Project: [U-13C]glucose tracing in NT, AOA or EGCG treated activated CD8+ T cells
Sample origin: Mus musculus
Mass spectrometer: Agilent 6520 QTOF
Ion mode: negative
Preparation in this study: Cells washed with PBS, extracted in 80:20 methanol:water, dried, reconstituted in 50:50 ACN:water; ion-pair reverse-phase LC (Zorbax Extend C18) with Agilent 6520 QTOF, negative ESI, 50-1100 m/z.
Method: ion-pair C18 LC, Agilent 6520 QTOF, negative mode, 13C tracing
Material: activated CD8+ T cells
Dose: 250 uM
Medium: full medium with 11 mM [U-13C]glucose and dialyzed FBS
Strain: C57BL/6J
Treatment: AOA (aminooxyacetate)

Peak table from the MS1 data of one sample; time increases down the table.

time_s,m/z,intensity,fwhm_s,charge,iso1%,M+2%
109,711.018,1.8e3,2,-,-,-
109,729.022,1.8e3,2,-,-,-
109,771.020,1.7e3,1,-,-,-
109,805.030,1.7e3,1,-,-,-
109,795.018,1.6e3,1,-,-,-
109,173.077,1.6e3,2,-,-,-
109,785.020,1.6e3,1,-,-,-
109,749.027,1.6e3,1,-,-,-
109,761.025,1.5e3,1,-,-,-
109,809.026,1.5e3,1,-,-,-
109,803.021,1.4e3,1,-,-,-
109,775.019,1.3e3,1,-,-,-
109,793.023,1.2e3,1,-,-,-
109,781.024,1.2e3,2,-,-,-
109,143.034,3.0e3,1,-,-,-
109,441.255,2.9e3,1,-,-,-
109,73.028,2.2e3,1,-,-,-
109,485.283,1.8e3,1,-,-,-
109,719.021,1.8e3,2,-,-,-
109,777.025,1.7e3,1,-,-,-
109,783.027,1.5e3,2,-,-,-
109,781.013,1.3e3,2,-,-,-
109,779.026,1.1e3,1,-,-,-
109,75.009,3.8e3,1,-,-,-
109,335.191,3.7e3,1,-,-,-
109,355.195,2.3e3,2,-,-,-
110,59.014,3.0e3,1,-,-,-
110,966.004,1.3e3,1,-,-,-
110,85.029,2.7e3,1,-,-,-
110,175.060,1.6e3,2,-,-,-
111,399.119,1.1e3,3,-,-,-
112,296.983,2.8e3,3,-,-,-
113,126.904,3.6e3,1,-,-,-
113,216.983,2.7e3,1,-,-,-
113,242.013,1.9e3,2,-,-,-
113,447.134,1.8e3,2,-,-,-
113,838.948,1.3e3,2,-,-,-
113,888.937,1.2e3,2,-,-,-
113,788.947,2.6e3,2,-,-,-
113,202.998,2.4e3,1,-,-,-
113,399.978,1.4e3,1,-,-,-
113,838.940,2.2e3,2,-,-,-
113,371.977,1.5e3,2,-,-,-
113,730.963,1.4e3,1,-,-,-
113,265.072,1.4e3,1,-,-,-
113,738.952,1.1e3,2,-,-,-
113,421.972,2.0e3,2,2,29,-
113,202.053,1.6e3,1,-,-,-
113,343.134,1.2e3,2,-,-,-
113,374.994,1.2e3,1,-,-,-
114,193.090,2.1e3,2,-,-,-
114,259.004,1.4e3,3,-,-,-
114,185.027,3.2e3,2,-,-,-
114,457.234,1.2e3,4,-,-,-
114,343.005,1.1e3,3,-,-,-
114,239.058,3.8e3,2,1,9,-
114,124.992,2.1e3,2,-,-,-
114,199.008,1.6e3,1,-,-,-
114,405.010,1.2e3,4,-,-,-
115,145.006,2.7e3,4,-,-,-
115,437.011,1.2e3,4,-,-,-
115,101.021,1.2e3,3,-,-,-
115,161.045,2.2e3,15,-,-,-
116,291.008,1.2e3,4,-,-,-
116,114.993,1.8e3,4,-,-,-
116,363.010,1.2e3,2,-,-,-
116,171.011,2.9e3,2,-,-,-
116,182.990,2.4e3,8,-,-,-
116,103.038,2.3e3,6,-,-,-
117,332.096,2.0e3,7,-,-,-
117,433.013,1.2e3,16,-,-,-
117,254.080,2.1e3,5,-,-,-
118,381.000,1.2e3,4,-,-,-
118,277.000,1.2e3,4,-,-,-
118,351.006,1.3e3,9,-,-,-
118,119.035,2.7e3,9,-,-,-
119,373.006,1.9e3,19,-,-,-
119,355.011,1.6e3,11,-,-,-
119,391.005,1.5e3,9,-,-,-
119,341.002,1.6e3,12,-,-,-
119,357.005,1.5e3,7,-,-,-
119,269.000,1.4e3,7,-,-,-
119,305.010,1.3e3,8,-,-,-
119,423.006,1.2e3,6,-,-,-
119,303.002,1.1e3,9,-,-,-
119,296.986,2.8e3,11,-,-,-
119,241.008,2.0e3,13,-,-,-
119,276.996,1.6e3,5,-,-,-
119,339.005,1.3e3,12,-,-,-
119,453.012,1.2e3,10,-,-,-
119,230.999,1.1e3,6,-,-,-
119,417.007,1.1e3,15,-,-,-
119,323.007,1.7e3,11,-,-,-
119,345.000,1.4e3,8,-,-,-
119,419.014,1.3e3,12,-,-,-
119,379.002,1.2e3,5,-,-,-
119,264.995,1.2e3,3,-,-,-
119,393.003,1.2e3,14,-,-,-
119,325.001,1.2e3,15,-,-,-
120,309.001,1.8e3,9,-,-,-
120,244.996,1.7e3,9,-,-,-
120,473.011,1.3e3,5,-,-,-
120,375.003,1.3e3,8,-,-,-
120,317.005,1.3e3,7,-,-,-
120,363.008,1.2e3,3,-,-,-
120,395.004,1.2e3,7,-,-,-
120,429.008,1.1e3,10,-,-,-
120,246.998,1.1e3,7,-,-,-
120,114.991,2.0e3,2,-,-,-
120,289.004,1.4e3,3,-,-,-
120,451.017,1.2e3,5,-,-,-
120,218.995,1.2e3,9,-,-,-
120,399.011,1.2e3,6,-,-,-
120,455.008,1.5e3,18,-,-,-
120,319.002,1.3e3,4,-,-,-
120,281.006,1.3e3,2,-,-,-
120,307.005,1.3e3,10,-,-,-
120,226.991,2.6e3,10,-,-,-
120,144.998,2.5e3,8,-,-,-
120,361.003,1.4e3,4,-,-,-
120,330.995,1.3e3,2,-,-,-
120,369.010,1.1e3,10,-,-,-
121,291.008,1.8e3,2,-,-,-
121,273.013,1.7e3,9,-,-,-
121,223.014,1.4e3,5,-,-,-
121,337.013,1.3e3,10,-,-,-
121,331.001,1.3e3,6,-,-,-
121,285.004,1.3e3,5,-,-,-
121,435.009,1.2e3,9,-,-,-
121,367.007,1.2e3,4,-,-,-
121,133.049,1.2e3,4,-,-,-
121,294.998,1.2e3,2,-,-,-
121,291.005,2.1e3,7,-,-,-
121,395.008,1.3e3,1,-,-,-
121,299.004,1.3e3,5,-,-,-
121,251.003,1.2e3,1,-,-,-
121,411.010,1.1e3,4,-,-,-
121,193.061,1.9e3,1,-,-,-
121,190.050,1.8e3,1,-,-,-
121,92.034,1.5e3,2,-,-,-
121,381.006,1.2e3,2,-,-,-
121,130.993,1.1e3,7,-,-,-
121,145.048,2.1e3,2,-,-,-
121,177.002,1.6e3,4,-,-,-
122,117.012,3.2e3,1,-,-,-
122,118.015,1.9e3,1,-,-,-
122,343.005,1.5e3,6,-,-,-
122,71.013,1.4e3,1,-,-,-
122,349.006,1.2e3,10,-,-,-
123,163.034,4.2e3,1,-,-,-
123,159.026,1.3e3,3,-,-,-
123,234.999,1.2e3,8,-,-,-
123,160.024,2.5e3,2,-,-,-
123,131.034,2.1e3,2,-,-,-
124,311.169,1.5e3,2,-,-,-
124,223.019,1.4e3,2,-,-,-
124,282.101,1.3e3,10,-,-,-
124,226.984,3.6e3,3,-,-,-
124,355.006,1.1e3,2,-,-,-
125,152.999,1.4e3,1,-,-,-
125,333.091,1.3e3,1,-,-,-
125,114.991,2.3e3,3,-,-,-
125,323.005,1.2e3,2,-,-,-
127,357.003,1.4e3,6,-,-,-
127,343.003,1.2e3,5,-,-,-
128,355.010,1.5e3,5,-,-,-
128,339.000,1.5e3,4,-,-,-
128,341.001,1.4e3,5,-,-,-
128,182.990,1.7e3,8,-,-,-
128,375.002,1.2e3,5,-,-,-
128,264.998,1.2e3,4,-,-,-
128,405.008,1.4e3,10,-,-,-
128,307.005,1.2e3,3,-,-,-
129,234.994,1.2e3,7,-,-,-
129,360.999,1.2e3,8,-,-,-
129,383.006,1.2e3,3,-,-,-
130,241.006,1.6e3,4,-,-,-
130,403.005,1.2e3,2,-,-,-
130,268.999,1.1e3,2,-,-,-
130,296.989,2.2e3,2,-,-,-
130,327.000,1.2e3,4,-,-,-
131,245.984,1.8e3,6,-,-,-
131,276.998,1.3e3,4,-,-,-
132,146.966,2.9e3,13,-,-,-
132,289.006,1.4e3,11,-,-,-
132,455.005,1.1e3,3,-,-,-
132,145.003,2.9e3,7,-,-,-
132,437.012,1.5e3,22,-,-,-
133,343.002,1.5e3,8,-,-,-
133,276.995,1.5e3,5,-,-,-
133,419.008,1.3e3,6,-,-,-
133,147.024,1.3e3,6,-,-,-
133,455.012,1.1e3,7,-,-,-
133,469.017,1.2e3,9,-,-,-
133,247.001,1.1e3,3,-,-,-
133,360.997,1.5e3,5,-,-,-
133,200.992,1.1e3,2,-,-,-
133,401.015,1.2e3,1,-,-,-
133,395.001,1.1e3,3,-,-,-
134,339.002,1.6e3,3,-,-,-
134,264.994,1.4e3,4,-,-,-
134,307.000,1.6e3,8,-,-,-
134,415.011,1.2e3,12,-,-,-
134,268.997,1.5e3,7,-,-,-
134,393.001,1.2e3,5,-,-,-
135,244.997,1.6e3,3,-,-,-
135,326.999,1.3e3,5,-,-,-
135,173.009,1.1e3,2,-,-,-
135,273.013,1.4e3,9,-,-,-
135,319.003,1.3e3,10,-,-,-
135,371.004,1.2e3,4,-,-,-
135,389.006,1.1e3,13,-,-,-
135,359.001,1.5e3,10,-,-,-
135,363.005,1.4e3,7,-,-,-
135,351.004,1.3e3,6,-,-,-
135,431.009,1.2e3,16,-,-,-
135,229.000,1.1e3,3,-,-,-
135,315.002,1.1e3,3,-,-,-
136,278.995,1.3e3,2,-,-,-
136,351.007,1.4e3,3,-,-,-
136,437.009,1.3e3,5,-,-,-
136,423.003,1.3e3,1,-,-,-
136,251.000,1.3e3,11,-,-,-
137,71.014,1.8e3,4,-,-,-
137,441.000,1.2e3,3,-,-,-
137,268.995,1.6e3,3,-,-,-
137,301.001,1.5e3,10,-,-,-
137,377.007,1.3e3,10,-,-,-
137,295.000,1.3e3,3,-,-,-
137,473.005,1.1e3,27,-,-,-
137,411.004,1.2e3,7,-,-,-
137,317.002,1.2e3,11,-,-,-
137,469.012,1.1e3,8,-,-,-
137,405.009,1.5e3,21,-,-,-
137,230.999,1.5e3,4,-,-,-
138,234.997,1.1e3,3,-,-,-
138,335.005,1.3e3,3,-,-,-
138,381.002,1.2e3,4,-,-,-
138,321.006,1.6e3,10,-,-,-
138,378.998,1.4e3,13,-,-,-
138,407.005,1.3e3,13,-,-,-
138,360.995,1.6e3,2,-,-,-
138,264.997,1.5e3,3,-,-,-
139,323.008,2.0e3,5,-,-,-
139,147.021,1.7e3,5,-,-,-
139,421.007,1.3e3,11,-,-,-
139,197.961,1.2e3,1,-,-,-
139,310.999,1.1e3,6,-,-,-
139,417.007,1.3e3,10,-,-,-
139,403.008,1.3e3,3,-,-,-
139,180.992,1.3e3,2,-,-,-
139,409.003,1.2e3,6,-,-,-
139,379.003,1.3e3,6,-,-,-
139,371.011,1.2e3,2,-,-,-
139,281.004,1.5e3,11,-,-,-
139,437.015,1.5e3,2,-,-,-
139,369.000,1.4e3,3,-,-,-
139,394.999,1.3e3,3,-,-,-
140,353.033,1.7e3,3,-,-,-
140,305.006,1.6e3,3,-,-,-
140,247.000,1.5e3,6,-,-,-
140,333.008,1.4e3,6,-,-,-
140,330.999,1.5e3,15,-,-,-
140,228.995,1.3e3,6,-,-,-
140,413.007,1.1e3,4,-,-,-
140,383.011,1.3e3,9,-,-,-
140,419.010,1.3e3,6,-,-,-
140,283.004,1.2e3,9,-,-,-
140,303.004,1.2e3,5,-,-,-
140,365.008,1.2e3,2,-,-,-
140,423.003,1.5e3,9,-,-,-
140,305.011,1.5e3,7,-,-,-
140,328.999,1.4e3,12,-,-,-
140,317.005,1.4e3,4,-,-,-
140,385.004,1.3e3,10,-,-,-
140,313.000,1.3e3,5,-,-,-
140,367.008,1.2e3,6,-,-,-
140,451.008,1.1e3,6,-,-,-
141,319.002,1.6e3,10,-,-,-
141,325.001,1.6e3,14,-,-,-
141,393.003,1.5e3,6,-,-,-
141,236.996,1.3e3,5,-,-,-
141,377.002,1.3e3,11,-,-,-
141,225.002,1.2e3,5,-,-,-
141,381.006,1.2e3,2,-,-,-
141,129.019,3.4e3,12,-,-,-
141,287.003,1.3e3,5,-,-,-
141,130.023,1.2e3,3,-,-,-
141,403.006,1.1e3,2,-,-,-
141,131.028,1.1e3,5,-,-,-
141,175.014,3.9e3,2,-,-,-
141,173.009,3.2e3,4,-,-,-
141,177.003,2.5e3,12,-,-,-
141,401.008,1.4e3,9,-,-,-
141,417.010,1.4e3,11,-,-,-
141,257.000,1.4e3,3,-,-,-
141,313.006,1.2e3,5,-,-,-
142,390.999,1.6e3,6,-,-,-
142,299.006,1.3e3,1,-,-,-
142,449.008,1.2e3,10,-,-,-
142,411.003,1.5e3,21,-,-,-
142,435.007,1.4e3,10,-,-,-
142,333.004,1.3e3,6,-,-,-
142,317.002,1.3e3,4,-,-,-
142,285.005,1.3e3,4,-,-,-
142,263.001,1.2e3,6,-,-,-
142,399.010,1.1e3,21,-,-,-
142,273.010,1.6e3,7,-,-,-
142,327.000,1.5e3,10,-,-,-
143,373.004,2.1e3,25,-,-,-
143,387.010,1.5e3,7,-,-,-
143,347.002,1.2e3,9,-,-,-
143,311.001,1.3e3,3,-,-,-
143,383.010,1.3e3,4,-,-,-
143,325.005,1.6e3,4,-,-,-
143,437.007,1.5e3,2,-,-,-
143,397.004,1.4e3,11,-,-,-
143,252.995,1.2e3,1,-,-,-
143,357.002,1.8e3,14,-,-,-
143,101.022,1.6e3,30,-,-,-
143,301.003,1.5e3,2,-,-,-
143,230.999,1.2e3,4,-,-,-
144,114.994,1.9e3,7,-,-,-
144,218.993,1.7e3,10,-,-,-
144,285.000,1.3e3,2,-,-,-
144,378.995,1.3e3,2,-,-,-
144,195.810,1.2e3,12,-,-,-
144,451.014,1.2e3,4,-,-,-
144,226.992,3.3e3,16,-,-,-
144,399.008,1.1e3,7,-,-,-
144,349.005,1.3e3,3,-,-,-
144,315.002,1.3e3,8,-,-,-
144,244.992,2.4e3,3,-,-,-
144,256.997,1.5e3,13,-,-,-
144,234.998,1.2e3,2,-,-,-
144,421.005,1.2e3,3,-,-,-
145,367.003,1.2e3,4,-,-,-
145,287.005,1.5e3,2,-,-,-
145,159.010,1.2e3,17,-,-,-
145,457.008,1.2e3,13,-,-,-
145,379.000,1.4e3,11,-,-,-
146,321.006,1.6e3,11,-,-,-
146,392.999,1.6e3,4,-,-,-
146,419.006,1.4e3,2,-,-,-
146,371.003,1.4e3,8,-,-,-
146,433.008,1.3e3,19,-,-,-
146,209.004,2.4e3,28,-,-,-
146,401.008,1.4e3,7,-,-,-
146,359.001,1.6e3,9,-,-,-
146,236.994,1.3e3,3,-,-,-
146,280.998,1.7e3,7,-,-,-
146,339.005,1.7e3,10,-,-,-
146,335.003,1.5e3,9,-,-,-
146,278.995,1.4e3,8,-,-,-
146,437.013,1.4e3,6,-,-,-
146,267.003,1.1e3,4,-,-,-
147,439.008,1.5e3,30,-,-,-
147,262.998,1.5e3,20,-,-,-
147,415.009,1.3e3,11,-,-,-
147,365.004,1.2e3,3,-,-,-
147,133.004,1.1e3,3,-,-,-
147,269.000,1.8e3,3,-,-,-
147,223.011,1.8e3,8,-,-,-
147,289.005,1.7e3,25,-,-,-
147,301.000,1.7e3,4,-,-,-
147,369.006,1.4e3,15,-,-,-
147,395.001,1.4e3,9,-,-,-
147,273.013,1.9e3,12,-,-,-
147,162.995,1.5e3,18,-,-,-
147,234.993,1.3e3,4,-,-,-
147,330.998,1.6e3,10,-,-,-
147,224.999,1.5e3,16,-,-,-
147,413.007,1.3e3,10,-,-,-
147,431.005,1.3e3,26,-,-,-
147,315.008,1.1e3,3,-,-,-
148,246.997,1.8e3,8,-,-,-
148,180.988,1.6e3,12,-,-,-
148,191.004,1.2e3,4,-,-,-
148,339.001,1.8e3,2,-,-,-
148,345.001,1.4e3,25,-,-,-
148,451.013,1.2e3,3,-,-,-
148,363.003,1.5e3,19,-,-,-
148,230.997,1.4e3,1,-,-,-
148,383.006,1.2e3,1,-,-,-
148,413.000,1.2e3,3,-,-,-
149,389.003,1.8e3,19,-,-,-
149,337.009,1.7e3,23,-,-,-
149,369.000,1.5e3,3,-,-,-
149,317.001,1.4e3,3,-,-,-
149,377.001,1.4e3,17,-,-,-
149,323.004,2.0e3,1,-,-,-
149,307.002,1.7e3,11,-,-,-
149,287.000,1.3e3,2,-,-,-
149,244.995,2.6e3,2,-,-,-
149,313.001,1.4e3,11,-,-,-
149,329.003,1.3e3,4,-,-,-
149,266.999,1.2e3,3,-,-,-
149,280.997,1.8e3,5,-,-,-
149,391.002,1.8e3,8,-,-,-
149,303.002,1.5e3,6,-,-,-
